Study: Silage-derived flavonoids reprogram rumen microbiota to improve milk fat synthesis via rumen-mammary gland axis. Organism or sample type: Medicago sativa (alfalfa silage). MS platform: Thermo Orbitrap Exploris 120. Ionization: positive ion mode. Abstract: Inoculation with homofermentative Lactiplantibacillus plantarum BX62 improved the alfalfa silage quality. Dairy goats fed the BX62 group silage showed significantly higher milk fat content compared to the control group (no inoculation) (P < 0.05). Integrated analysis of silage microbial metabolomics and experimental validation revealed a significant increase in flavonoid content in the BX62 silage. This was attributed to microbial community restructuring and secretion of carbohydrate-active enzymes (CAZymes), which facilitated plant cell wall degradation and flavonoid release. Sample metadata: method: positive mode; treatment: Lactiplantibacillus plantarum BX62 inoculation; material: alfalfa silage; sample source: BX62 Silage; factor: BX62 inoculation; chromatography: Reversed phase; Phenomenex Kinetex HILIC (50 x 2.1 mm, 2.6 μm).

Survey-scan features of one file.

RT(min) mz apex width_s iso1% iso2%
2.59 267.121 3.2e6 8 - -
2.59 220.119 1.8e6 5 - -
2.59 193.086 1.7e6 4 - -
2.59 295.093 1.5e6 7 - -
2.59 334.140 1.2e6 7 - -
2.60 211.131 9.3e6 3 10 -
2.60 318.181 7.7e6 4 21 -
2.60 153.127 6.6e6 4 11 -
2.60 257.186 3.5e6 3 15 -
2.60 250.130 3.4e6 4 - -
2.61 251.114 1.3e6 3 - -
2.61 197.081 5.2e6 3 13 -
2.61 311.147 3.0e6 16 15 -
2.61 597.182 2.6e6 4 30 -
2.61 156.102 1.9e6 6 - -
2.62 86.096 8.8e6 22 - -
2.62 351.158 5.6e6 7 17 -
2.62 128.107 3.1e6 6 - -
2.62 305.223 2.1e6 11 20 -
2.62 395.096 1.6e6 4 - -
2.62 305.063 1.5e6 11 - -
2.62 354.145 1.5e6 4 - -
2.62 234.135 1.4e6 6 - -
2.62 225.110 1.4e6 4 - -
2.62 337.139 1.4e6 5 - -
2.62 262.111 1.3e6 7 - -
2.63 171.102 1.4e6 4 - -
2.63 584.273 1.4e6 4 33 -
2.63 236.131 1.3e6 4 - -
2.63 219.100 1.2e6 5 - -
2.64 179.034 5.0e6 3 9 -
2.64 179.107 2.2e6 3 - -
2.64 223.133 1.5e6 5 - -
2.64 392.230 1.3e6 5 - -
2.65 232.191 6.9e6 3 12 -
2.65 204.123 6.6e6 9 9 -
2.65 227.091 5.3e6 3 12 -
2.65 226.105 5.2e6 9 12 -
2.65 407.182 3.8e6 3 - -
2.65 429.164 3.5e6 3 26 -
2.65 262.129 1.3e6 5 - -
2.65 351.069 5.4e6 5 17 -
2.65 311.076 2.1e6 5 - -
2.65 332.113 1.8e6 5 - -
2.65 158.117 1.4e6 10 - -
2.66 231.113 5.2e6 3 - -
2.66 408.181 3.6e6 5 - -
2.66 186.112 3.4e6 18 - -
2.66 399.129 2.4e6 3 17 -
2.66 284.111 1.3e6 3 - -
2.67 697.272 7.8e6 6 37 10
2.67 237.112 7.5e6 3 16 -
2.67 293.079 3.3e6 3 15 -
2.67 375.127 2.5e6 6 15 -
2.67 346.235 1.8e6 4 23 -
2.67 332.207 1.5e6 4 - -
2.67 131.049 1.4e6 3 - -
2.67 257.150 1.3e6 5 - -
2.67 163.075 3.6e6 3 - -
2.67 401.202 2.5e6 4 46 -
2.67 304.129 1.6e6 4 - -
2.67 289.082 1.6e6 5 - -
2.67 508.216 1.5e6 3 30 -
2.67 437.144 1.4e6 3 - -
2.68 559.216 6.4e6 3 32 11
2.68 280.107 5.2e6 3 26 -
2.68 801.397 3.0e6 4 48 12
2.68 389.217 2.4e6 3 18 -
2.68 239.128 2.1e6 6 - -
2.68 271.071 1.8e6 5 - -
2.68 308.222 1.6e6 5 - -
2.68 341.196 1.5e6 3 - -
2.68 521.260 1.4e6 3 - -
2.68 173.132 1.2e6 6 - -
2.69 227.164 3.6e6 7 16 -
2.69 393.154 1.5e6 5 - -
2.69 245.095 1.4e6 3 - -
2.69 405.646 1.3e6 3 - -
2.69 285.161 2.5e6 4 23 -
2.70 547.333 6.6e6 3 26 -
2.70 670.329 2.9e6 3 38 -
2.70 234.076 2.3e6 9 - -
2.70 251.126 2.0e6 3 - -
2.70 675.284 1.9e6 4 43 -
2.70 345.133 1.8e6 4 - -
2.70 193.122 1.5e6 7 - -
2.70 166.034 1.5e6 12 - -
2.70 336.192 1.3e6 3 - -
2.71 290.043 4.9e6 7 15 -
2.71 330.173 7.4e6 4 18 6
2.71 279.120 7.0e6 3 13 -
2.71 257.138 3.8e6 4 14 -
2.71 341.139 3.0e6 4 23 -
2.71 505.180 2.8e6 5 31 -
2.71 524.139 2.1e6 4 55 -
2.72 196.094 5.9e6 5 9 -
2.72 510.180 2.6e6 4 28 -
2.72 259.152 2.3e6 5 - -
2.72 344.255 1.9e6 6 - -
2.72 317.207 1.8e6 4 - -
2.72 581.151 1.4e6 4 - -
2.72 233.128 1.3e6 4 - -
2.73 174.112 8.8e6 5 9 -
2.73 207.138 5.9e6 4 15 -
2.73 237.135 3.8e6 3 - -
2.73 425.157 2.1e6 3 17 -
2.73 491.203 1.5e6 3 - -
2.73 629.315 5.5e6 3 29 11
2.73 282.156 3.9e6 3 - -
2.73 302.150 3.4e6 3 20 -
2.73 591.359 3.0e6 3 36 -
2.74 279.170 9.4e6 4 17 11
2.74 214.107 9.4e6 8 10 12
2.74 270.074 6.3e6 7 10 7
2.74 485.211 4.5e6 5 22 -
2.74 345.145 2.4e6 5 24 -
2.74 325.139 2.3e6 3 - -
2.74 459.206 2.1e6 4 50 -
2.74 428.240 1.7e6 5 26 -
2.74 617.149 1.2e6 3 - -
2.74 291.084 4.3e6 5 13 -
2.74 444.178 2.9e6 4 19 -
2.74 313.162 2.1e6 11 - -
2.74 415.235 1.6e6 3 - -
2.74 267.145 1.6e6 4 - -
2.74 216.123 1.2e6 6 - -
2.75 299.100 1.7e6 5 - -
2.75 293.100 1.3e6 4 - -
2.75 221.078 1.3e6 4 - -
2.76 277.118 7.7e6 5 13 -
2.76 652.412 6.5e6 3 32 7
2.76 401.160 4.3e6 3 22 -
2.76 657.368 4.2e6 3 31 -
2.76 561.195 3.6e6 3 31 -
2.76 305.136 2.4e6 3 21 -
2.76 318.196 2.3e6 2 31 -
2.76 673.342 2.3e6 3 31 -
2.76 556.239 1.8e6 3 - -
2.76 447.163 1.7e6 3 - -
2.76 310.165 1.4e6 3 - -
2.76 541.154 1.3e6 4 - -
2.76 300.181 1.3e6 4 - -
2.76 337.700 1.3e6 3 - -
2.76 289.155 1.2e6 3 - -
2.76 334.187 1.2e6 7 - -
2.76 266.146 1.3e6 5 - -
2.77 480.169 8.3e6 5 26 -
2.77 498.271 3.9e6 4 31 -
2.77 553.189 1.5e6 4 - -
2.77 409.161 1.4e6 8 - -
2.77 241.143 1.3e6 6 - -
2.78 696.439 3.1e6 3 36 -
2.78 340.209 1.9e6 3 37 -
2.78 348.723 1.4e6 3 - -
2.78 303.134 4.0e6 3 18 -
2.78 494.149 2.8e6 4 26 -
2.78 262.016 2.5e6 5 - -
2.78 186.044 1.9e6 4 - -
2.78 195.102 1.9e6 4 - -
2.78 192.995 1.9e6 5 - -
2.78 701.394 1.8e6 2 39 -
2.78 246.044 1.7e6 8 - -
2.78 359.714 1.3e6 3 66 -
2.78 223.096 1.2e6 6 - -
2.79 263.089 7.7e6 3 12 18
2.79 313.154 4.7e6 3 15 -
2.79 123.525 3.0e6 4 - -
2.79 241.107 2.4e6 4 - -
2.79 248.165 1.7e6 3 - -
2.79 340.188 1.6e6 4 - -
2.80 285.133 5.1e6 3 16 -
2.80 211.097 2.3e6 3 - -
2.80 184.097 2.0e6 4 - -
2.80 343.223 1.5e6 3 - -
2.80 703.259 1.3e6 3 39 -
2.80 740.465 1.3e6 2 - -
2.80 266.161 8.6e6 3 9 6
2.80 308.153 7.9e6 3 13 -
2.80 314.196 4.6e6 3 19 -
2.80 238.107 3.5e6 5 14 -
2.80 403.137 3.2e6 3 21 -
2.80 191.107 3.1e6 5 12 -
2.80 362.163 2.6e6 5 - -
2.80 611.162 2.3e6 3 29 -
2.80 581.151 2.3e6 4 27 -
2.80 197.081 2.1e6 5 - -
2.80 540.190 2.1e6 4 27 -
2.80 275.089 2.0e6 3 - -
2.80 587.138 1.9e6 3 33 -
2.80 127.112 1.6e6 3 - -
2.80 169.122 1.5e6 4 - -
2.80 658.235 1.5e6 6 39 -
2.80 493.135 1.4e6 3 - -
2.80 380.173 1.4e6 3 - -
2.80 187.133 1.3e6 4 - -
2.80 373.113 1.3e6 5 - -
2.80 362.222 1.3e6 2 - -
2.81 253.107 4.8e6 3 14 -
2.81 390.140 3.0e6 5 - -
2.81 179.070 2.9e6 4 - -
